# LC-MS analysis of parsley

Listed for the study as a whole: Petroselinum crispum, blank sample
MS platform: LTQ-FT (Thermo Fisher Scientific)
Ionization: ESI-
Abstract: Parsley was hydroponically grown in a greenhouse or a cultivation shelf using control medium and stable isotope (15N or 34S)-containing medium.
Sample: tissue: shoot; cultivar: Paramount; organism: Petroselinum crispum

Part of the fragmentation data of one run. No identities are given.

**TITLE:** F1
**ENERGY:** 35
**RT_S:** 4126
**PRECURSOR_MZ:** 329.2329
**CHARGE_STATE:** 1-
127.0085   3
155.1816   3
157.1502   3
171.1187   21
197.1755   3
199.1752   3
201.1605   27
211.0681   8
213.1490   17
227.2188   5
229.0964   4
231.2746   3
249.2355   5
267.3292   3
269.2176   2
275.2327   10
283.0982   2
285.2876   7
291.2620   6
293.3269   35
309.3453   23
311.3293   100

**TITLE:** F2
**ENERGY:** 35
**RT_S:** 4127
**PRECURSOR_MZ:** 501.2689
207.2185   100
228.1749   8
229.1481   39
247.2168   30
253.1971   7
293.2675   13
308.9274   6
363.8496   6
397.3788   15
422.3362   12
427.3613   17
429.5076   10
437.2567   29
439.3067   14
441.3604   7
454.9780   74
457.1089   9
457.9620   8
464.2364   17
465.3073   6
466.2498   16
483.1675   22

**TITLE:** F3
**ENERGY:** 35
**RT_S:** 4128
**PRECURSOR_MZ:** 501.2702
160.9821   4
207.0882   100
247.2461   20
265.2963   13
293.0764   4
374.3585   4
379.1391   15
396.7197   4
405.1309   10
429.2742   7
437.3204   12
438.3856   5
447.3155   9
451.8716   4
455.1386   62
457.0672   5
463.5191   5
464.1664   10
466.5078   6
469.4117   10
483.0819   12
484.5378   7

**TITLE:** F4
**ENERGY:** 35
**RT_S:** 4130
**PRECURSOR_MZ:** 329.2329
139.0132   5
155.0406   3
171.1449   34
199.1957   5
201.1006   38
209.0513   2
211.0952   6
213.1434   8
229.1902   9
239.7463   3
247.2583   2
249.2041   4
265.1936   3
267.1879   3
269.2497   3
275.2971   13
283.0269   3
285.2606   3
291.1896   7
293.3537   34
309.2563   13
311.2708   100

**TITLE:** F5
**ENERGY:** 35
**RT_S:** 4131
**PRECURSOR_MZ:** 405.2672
319.3406   2
359.2830   100
360.4403   5
387.3695   23

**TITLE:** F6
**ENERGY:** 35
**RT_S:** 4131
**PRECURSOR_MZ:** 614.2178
183.1240   9
187.0852   8
270.1723   7
314.2795   5
359.1991   11
378.2245   9
381.9719   4
429.3594   5
436.9443   6
465.0952   5
469.0681   12
476.3812   8
529.4448   5
536.1427   10
546.2147   5
552.4828   6
568.1721   11
569.3857   27
570.4255   23
577.8752   5
595.4033   100
596.4958   25

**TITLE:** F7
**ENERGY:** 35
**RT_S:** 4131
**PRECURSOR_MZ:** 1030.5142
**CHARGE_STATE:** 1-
306.3428   100
700.2857   27
838.4423   32
955.6617   35
968.8390   21
1011.1669   9
1012.4729   29

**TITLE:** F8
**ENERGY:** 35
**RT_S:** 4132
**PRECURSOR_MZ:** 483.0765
209.0921   13
241.0602   9
279.2414   8
291.3047   14
294.9967   10
309.1925   10
393.2018   12
397.3611   19
398.3783   13
407.2415   33
423.4298   12
436.4653   30
437.2425   100
439.1105   71
446.1619   35
447.2107   13
450.9169   9
453.2214   24
455.4341   13
465.0727   37
468.2724   10
478.1977   16

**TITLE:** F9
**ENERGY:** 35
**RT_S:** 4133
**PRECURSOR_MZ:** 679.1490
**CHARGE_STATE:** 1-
393.2133   3
415.1415   2
443.3286   3
607.4277   3
613.3354   3
635.2255   100

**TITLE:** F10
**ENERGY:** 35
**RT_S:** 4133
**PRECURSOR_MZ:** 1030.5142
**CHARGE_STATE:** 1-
306.2354   100
396.9323   12
443.2350   18
646.5123   39
647.1177   5
691.2738   4
716.3141   15
774.2214   5
818.2568   28
851.8160   14
857.0721   6
886.6267   24
920.5879   30
933.7003   4
966.4375   9
967.5701   24
983.9712   24
986.2502   23
991.0078   5
1008.3070   15
1012.1678   48

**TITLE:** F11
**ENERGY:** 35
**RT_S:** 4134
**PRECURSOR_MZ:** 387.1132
287.2321   5
325.3217   2
327.0306   4
329.1999   3
341.2016   100
343.0141   7
369.0601   15
371.4356   5
372.1440   3

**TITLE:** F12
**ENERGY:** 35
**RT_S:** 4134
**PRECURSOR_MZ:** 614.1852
211.1698   8
243.0540   6
312.3831   3
317.1978   4
319.1507   4
334.1982   2
345.9622   3
359.4296   5
401.3724   5
423.2172   3
431.1161   3
526.4872   4
534.4153   8
542.6287   3
550.4470   3
569.4713   12
576.1591   5
577.2905   4
595.4217   100
596.4419   43
